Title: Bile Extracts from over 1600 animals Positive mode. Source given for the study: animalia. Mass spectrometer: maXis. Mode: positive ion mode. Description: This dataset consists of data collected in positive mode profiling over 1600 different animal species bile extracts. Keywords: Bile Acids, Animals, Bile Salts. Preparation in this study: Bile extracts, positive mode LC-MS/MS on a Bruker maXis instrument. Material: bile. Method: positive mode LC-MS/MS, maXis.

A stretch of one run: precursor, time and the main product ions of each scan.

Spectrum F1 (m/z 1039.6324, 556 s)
* (835.663, 100)
* (836.674, 63)
* (776.589, 41)
* (777.581, 25)
* (226.955, 23)
* (776.529, 21)
* (146.980, 15)
* (835.547, 14)
* (652.600, 12)
* (653.613, 11)

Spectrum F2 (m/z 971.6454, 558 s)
* (835.669, 100)
* (776.581, 85)
* (836.674, 53)
* (652.604, 48)
* (226.951, 36)
* (777.597, 34)
* (653.613, 28)
* (146.982, 23)
* (836.588, 20)
* (430.913, 17)

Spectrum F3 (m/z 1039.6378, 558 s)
* (835.670, 100)
* (836.667, 51)
* (776.604, 33)
* (226.948, 30)
* (777.602, 28)
* (836.605, 26)
* (652.615, 18)
* (837.679, 17)
* (362.928, 13)
* (835.532, 12)

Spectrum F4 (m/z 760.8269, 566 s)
* (184.073, 100)
* (226.950, 80)
* (216.928, 23)
* (158.964, 19)
* (218.913, 17)
* (200.952, 14)
* (352.909, 14)
* (420.886, 12)
* (185.081, 8)
* (560.519, 6)

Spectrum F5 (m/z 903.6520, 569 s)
* (776.589, 100)
* (835.675, 87)
* (652.598, 75)
* (226.949, 62)
* (653.613, 49)
* (836.672, 47)
* (777.601, 36)
* (837.675, 27)
* (146.980, 23)
* (899.766, 15)

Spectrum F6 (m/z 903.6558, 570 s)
* (652.601, 100)
* (835.659, 89)
* (776.596, 83)
* (226.950, 80)
* (777.598, 79)
* (836.665, 52)
* (653.602, 35)
* (362.925, 34)
* (158.963, 21)
* (146.981, 18)

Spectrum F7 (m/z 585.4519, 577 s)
* (585.449, 100)
* (226.954, 15)
* (158.963, 14)
* (529.395, 12)
* (249.156, 7)
* (243.932, 6)
* (578.501, 6)
* (229.131, 5)
* (252.872, 5)
* (244.967, 5)

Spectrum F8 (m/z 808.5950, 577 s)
* (184.073, 100)
* (672.631, 48)
* (673.629, 34)
* (200.952, 23)
* (216.918, 20)
* (226.949, 16)
* (146.977, 15)
* (750.559, 12)
* (158.969, 9)
* (626.582, 9)

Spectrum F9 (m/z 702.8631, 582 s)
* (226.951, 100)
* (184.071, 54)
* (158.966, 46)
* (362.931, 12)
* (294.940, 11)
* (216.923, 7)
* (430.918, 6)
* (227.941, 5)
* (216.898, 4)
* (227.961, 4)

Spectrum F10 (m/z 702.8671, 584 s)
* (226.951, 100)
* (184.068, 44)
* (158.964, 24)
* (362.926, 14)
* (200.949, 9)
* (216.921, 8)
* (184.036, 6)
* (294.931, 6)
* (158.921, 5)
* (200.925, 4)

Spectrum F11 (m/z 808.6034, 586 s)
* (184.072, 100)
* (672.625, 37)
* (146.980, 28)
* (673.634, 27)
* (226.948, 25)
* (216.923, 14)
* (750.552, 12)
* (672.560, 10)
* (806.806, 9)
* (626.596, 9)

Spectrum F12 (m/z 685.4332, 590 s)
* (685.433, 100)
* (615.494, 1)

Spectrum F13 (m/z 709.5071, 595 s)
* (641.512, 100)
* (642.503, 44)
* (200.952, 24)
* (607.390, 21)
* (495.264, 19)
* (226.946, 19)
* (551.307, 16)
* (608.389, 10)
* (663.456, 10)
* (216.915, 9)

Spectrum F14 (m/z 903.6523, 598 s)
* (226.949, 100)
* (835.673, 64)
* (776.592, 63)
* (652.599, 44)
* (900.784, 36)
* (777.583, 34)
* (362.919, 33)
* (901.724, 25)
* (899.760, 25)
* (653.609, 22)

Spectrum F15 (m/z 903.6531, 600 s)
* (226.952, 100)
* (776.592, 55)
* (652.599, 51)
* (835.651, 43)
* (836.675, 35)
* (216.922, 32)
* (362.929, 30)
* (901.780, 28)
* (777.587, 26)
* (653.613, 26)

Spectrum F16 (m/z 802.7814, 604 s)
* (226.952, 100)
* (184.071, 31)
* (264.269, 28)
* (784.767, 14)
* (800.729, 14)
* (200.937, 13)
* (270.972, 12)
* (265.260, 12)
* (754.740, 11)
* (667.531, 11)

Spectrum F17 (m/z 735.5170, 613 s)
* (667.527, 100)
* (668.536, 39)
* (226.950, 28)
* (158.966, 13)
* (669.544, 12)
* (184.075, 7)
* (667.397, 5)
* (667.324, 4)
* (135.007, 4)
* (733.565, 4)

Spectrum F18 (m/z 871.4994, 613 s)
* (226.950, 100)
* (158.962, 75)
* (667.508, 19)
* (668.527, 17)
* (228.958, 15)
* (200.952, 13)
* (868.853, 13)
* (362.923, 11)
* (226.907, 10)
* (667.550, 9)

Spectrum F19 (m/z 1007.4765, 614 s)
* (226.949, 100)
* (158.964, 32)
* (1005.249, 21)
* (1004.256, 14)
* (294.933, 13)
* (362.922, 11)
* (1005.160, 8)
* (1003.241, 6)
* (228.956, 5)
* (216.911, 5)

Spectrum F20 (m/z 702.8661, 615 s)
* (226.949, 100)
* (158.964, 31)
* (184.072, 11)
* (227.952, 6)
* (362.926, 6)
* (294.925, 5)
* (430.915, 4)
* (218.910, 3)
* (226.892, 3)
* (184.039, 3)

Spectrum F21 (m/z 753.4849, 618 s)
* (617.506, 100)
* (618.511, 49)
* (619.517, 10)
* (158.962, 4)
* (686.641, 4)
* (156.982, 2)
* (226.918, 2)

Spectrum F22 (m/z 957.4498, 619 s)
* (226.949, 100)
* (158.962, 53)
* (294.932, 12)
* (158.931, 5)
* (617.516, 4)
* (955.751, 4)
* (226.889, 4)
* (134.999, 4)
* (823.640, 3)
* (953.779, 3)

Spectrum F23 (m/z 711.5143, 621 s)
* (643.527, 100)
* (644.531, 37)
* (645.530, 11)
* (327.226, 7)
* (645.433, 3)
* (216.924, 3)
* (644.395, 3)
* (643.348, 2)
* (646.505, 2)

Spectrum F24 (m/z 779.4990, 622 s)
* (643.527, 100)
* (644.534, 51)
* (184.066, 13)
* (645.531, 10)
* (643.403, 8)
* (226.932, 7)
* (264.262, 6)
* (643.364, 6)
* (146.987, 6)
* (158.965, 5)

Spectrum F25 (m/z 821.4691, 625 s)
* (158.965, 100)
* (226.952, 58)
* (617.512, 22)
* (184.073, 9)
* (618.517, 8)
* (686.656, 8)
* (542.489, 7)
* (617.431, 6)
* (570.495, 6)
* (568.490, 6)

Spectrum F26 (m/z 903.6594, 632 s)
* (226.952, 100)
* (835.668, 47)
* (652.601, 46)
* (776.599, 44)
* (836.677, 39)
* (776.555, 36)
* (362.923, 36)
* (430.908, 27)
* (653.598, 23)
* (216.926, 23)

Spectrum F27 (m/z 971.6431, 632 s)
* (226.952, 100)
* (835.668, 42)
* (362.932, 34)
* (776.594, 33)
* (430.912, 31)
* (777.603, 31)
* (652.581, 28)
* (226.924, 28)
* (216.926, 27)
* (836.675, 21)

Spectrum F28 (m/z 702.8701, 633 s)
* (226.951, 100)
* (158.965, 15)
* (294.940, 11)
* (184.071, 7)
* (362.925, 4)
* (430.896, 3)
* (227.960, 3)
* (228.956, 2)

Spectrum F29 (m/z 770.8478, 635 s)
* (226.951, 100)
* (158.965, 17)
* (362.927, 17)
* (430.904, 9)
* (294.938, 7)
* (184.077, 7)
* (767.822, 6)
* (768.822, 4)
* (227.963, 3)
* (498.902, 3)

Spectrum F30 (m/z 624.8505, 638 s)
* (622.031, 100)
* (226.948, 43)
* (216.922, 27)
* (540.009, 21)
* (623.031, 18)
* (158.962, 14)
* (477.988, 12)
* (476.003, 10)
* (200.952, 9)
* (331.946, 9)

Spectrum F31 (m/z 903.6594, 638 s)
* (226.950, 100)
* (835.673, 55)
* (362.925, 53)
* (430.916, 47)
* (776.592, 37)
* (652.596, 30)
* (158.965, 29)
* (836.669, 26)
* (835.620, 23)
* (653.607, 22)

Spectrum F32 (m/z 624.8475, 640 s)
* (622.010, 100)
* (226.949, 90)
* (158.967, 35)
* (623.029, 33)
* (216.927, 32)
* (540.011, 17)
* (477.983, 14)
* (176.064, 9)
* (539.940, 9)
* (393.960, 8)

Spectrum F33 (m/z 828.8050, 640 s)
* (226.950, 100)
* (216.924, 27)
* (184.071, 25)
* (352.901, 25)
* (810.741, 14)
* (420.883, 12)
* (422.882, 11)
* (569.511, 10)
* (430.911, 9)
* (270.972, 9)

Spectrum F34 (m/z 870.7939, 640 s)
* (226.951, 100)
* (870.805, 41)
* (586.520, 24)
* (362.920, 15)
* (867.854, 14)
* (430.907, 13)
* (226.898, 12)
* (325.202, 11)
* (587.498, 11)
* (158.965, 11)

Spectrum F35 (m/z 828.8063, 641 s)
* (226.952, 100)
* (216.923, 35)
* (218.916, 26)
* (420.872, 17)
* (158.966, 16)
* (184.074, 16)
* (810.749, 15)
* (362.890, 12)
* (352.893, 12)
* (362.922, 11)

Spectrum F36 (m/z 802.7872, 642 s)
* (226.951, 100)
* (270.974, 22)
* (184.069, 20)
* (362.930, 17)
* (669.532, 17)
* (785.771, 14)
* (784.758, 12)
* (227.956, 11)
* (200.955, 11)
* (294.922, 10)

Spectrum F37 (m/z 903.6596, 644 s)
* (226.952, 100)
* (776.595, 29)
* (835.666, 20)
* (430.913, 19)
* (362.918, 18)
* (652.605, 18)
* (777.593, 16)
* (836.670, 15)
* (901.757, 13)
* (652.567, 11)

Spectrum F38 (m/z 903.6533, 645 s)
* (226.949, 100)
* (835.669, 44)
* (652.604, 39)
* (776.604, 34)
* (836.671, 29)
* (362.920, 28)
* (430.916, 28)
* (776.550, 19)
* (158.965, 19)
* (294.940, 17)

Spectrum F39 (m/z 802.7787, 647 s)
* (226.950, 100)
* (158.967, 23)
* (802.769, 18)
* (184.067, 18)
* (362.929, 17)
* (784.747, 15)
* (200.947, 13)
* (754.681, 10)
* (282.284, 9)
* (754.746, 9)

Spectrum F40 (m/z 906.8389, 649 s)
* (226.952, 100)
* (362.929, 44)
* (430.915, 28)
* (294.934, 20)
* (836.685, 19)
* (652.593, 19)
* (498.903, 18)
* (776.603, 17)
* (158.963, 15)
* (777.600, 13)

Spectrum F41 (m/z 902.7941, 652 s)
* (226.951, 100)
* (835.665, 45)
* (776.602, 41)
* (362.932, 37)
* (902.794, 35)
* (836.679, 32)
* (430.908, 28)
* (776.542, 27)
* (652.594, 21)
* (653.604, 21)

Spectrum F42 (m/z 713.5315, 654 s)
* (645.545, 100)
* (646.554, 58)
* (647.552, 18)
* (226.944, 13)
* (158.963, 11)
* (645.402, 7)
* (228.988, 6)
* (370.215, 6)
* (176.050, 6)
* (369.177, 5)

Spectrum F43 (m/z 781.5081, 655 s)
* (645.542, 100)
* (646.539, 47)
* (226.955, 18)
* (184.071, 13)
* (226.937, 10)
* (158.952, 9)
* (647.548, 8)
* (721.437, 8)
* (146.985, 8)
* (645.326, 6)

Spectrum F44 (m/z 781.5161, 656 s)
* (645.544, 100)
* (646.546, 46)
* (158.968, 14)
* (645.437, 13)
* (184.072, 10)
* (647.554, 8)
* (779.810, 6)
* (647.507, 6)
* (226.949, 5)
* (646.454, 4)

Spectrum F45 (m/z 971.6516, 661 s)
* (226.950, 100)
* (835.663, 58)
* (430.905, 42)
* (776.594, 33)
* (362.924, 30)
* (836.669, 23)
* (294.929, 21)
* (652.610, 16)
* (777.569, 15)
* (146.980, 15)

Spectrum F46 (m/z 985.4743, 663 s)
* (226.951, 100)
* (158.964, 25)
* (362.922, 14)
* (851.650, 14)
* (850.695, 13)
* (851.697, 13)
* (294.943, 10)
* (226.911, 7)
* (982.736, 7)
* (430.891, 7)

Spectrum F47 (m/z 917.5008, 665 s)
* (226.948, 100)
* (158.962, 25)
* (851.711, 10)
* (294.939, 8)
* (852.684, 7)
* (850.656, 7)
* (226.907, 6)
* (200.944, 5)
* (227.955, 4)
* (852.754, 4)

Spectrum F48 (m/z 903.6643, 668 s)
* (226.954, 100)
* (652.600, 35)
* (835.678, 35)
* (362.924, 34)
* (430.918, 25)
* (835.626, 24)
* (836.683, 20)
* (776.583, 20)
* (653.578, 18)
* (294.937, 17)

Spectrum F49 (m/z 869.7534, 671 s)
* (226.951, 100)
* (869.765, 48)
* (587.500, 26)
* (294.923, 23)
* (588.518, 17)
* (327.221, 15)
* (120.992, 10)
* (430.902, 10)
* (362.929, 9)
* (270.983, 9)

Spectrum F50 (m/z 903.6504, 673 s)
* (226.954, 100)
* (362.926, 32)
* (652.602, 32)
* (836.662, 26)
* (776.596, 25)
* (294.935, 24)
* (430.906, 22)
* (835.668, 21)
* (158.968, 17)
* (653.601, 14)

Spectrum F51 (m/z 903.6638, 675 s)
* (226.952, 100)
* (430.911, 30)
* (362.923, 26)
* (652.595, 22)
* (776.594, 21)
* (835.687, 20)
* (777.596, 19)
* (294.937, 12)
* (836.689, 12)
* (836.646, 11)

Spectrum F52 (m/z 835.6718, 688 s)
* (226.951, 100)
* (652.599, 53)
* (776.597, 35)
* (362.921, 27)
* (653.604, 18)
* (430.897, 15)
* (835.670, 14)
* (146.979, 8)
* (777.560, 8)
* (294.937, 7)

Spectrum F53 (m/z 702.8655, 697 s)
* (226.951, 100)
* (158.965, 24)
* (362.916, 12)
* (294.931, 6)
* (430.911, 3)
* (227.948, 3)
* (184.076, 2)
* (200.956, 2)
* (228.960, 2)

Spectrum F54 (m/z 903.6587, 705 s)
* (226.949, 100)
* (362.920, 54)
* (776.597, 41)
* (835.685, 37)
* (652.602, 29)
* (430.908, 26)
* (836.684, 22)
* (158.961, 20)
* (653.601, 19)
* (777.590, 19)

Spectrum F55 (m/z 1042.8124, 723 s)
* (226.953, 100)
* (430.909, 73)
* (362.925, 48)
* (835.675, 35)
* (498.908, 31)
* (498.875, 23)
* (566.886, 21)
* (777.602, 18)
* (836.661, 18)
* (776.587, 17)

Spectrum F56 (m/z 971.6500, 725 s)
* (226.950, 100)
* (362.927, 53)
* (430.919, 49)
* (835.660, 47)
* (652.595, 24)
* (776.588, 22)
* (294.937, 22)
* (836.677, 19)
* (498.902, 17)
* (903.737, 15)

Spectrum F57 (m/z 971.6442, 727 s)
* (226.950, 100)
* (835.661, 54)
* (362.926, 45)
* (776.587, 39)
* (836.672, 38)
* (430.903, 35)
* (294.935, 28)
* (652.588, 22)
* (653.573, 22)
* (777.583, 17)

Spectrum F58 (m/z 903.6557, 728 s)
* (835.673, 100)
* (776.594, 98)
* (226.947, 73)
* (652.594, 73)
* (836.665, 48)
* (777.599, 37)
* (653.604, 34)
* (430.918, 28)
* (362.916, 23)
* (146.982, 17)

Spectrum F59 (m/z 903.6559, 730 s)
* (835.673, 100)
* (776.594, 81)
* (652.601, 57)
* (226.951, 49)
* (836.670, 48)
* (777.597, 40)
* (653.605, 25)
* (146.979, 16)
* (837.673, 15)
* (430.913, 13)

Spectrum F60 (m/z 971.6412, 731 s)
* (835.668, 100)
* (776.591, 78)
* (836.669, 63)
* (652.601, 48)
* (226.952, 45)
* (777.595, 43)
* (653.604, 23)
* (835.540, 13)
* (362.928, 13)
* (146.981, 12)
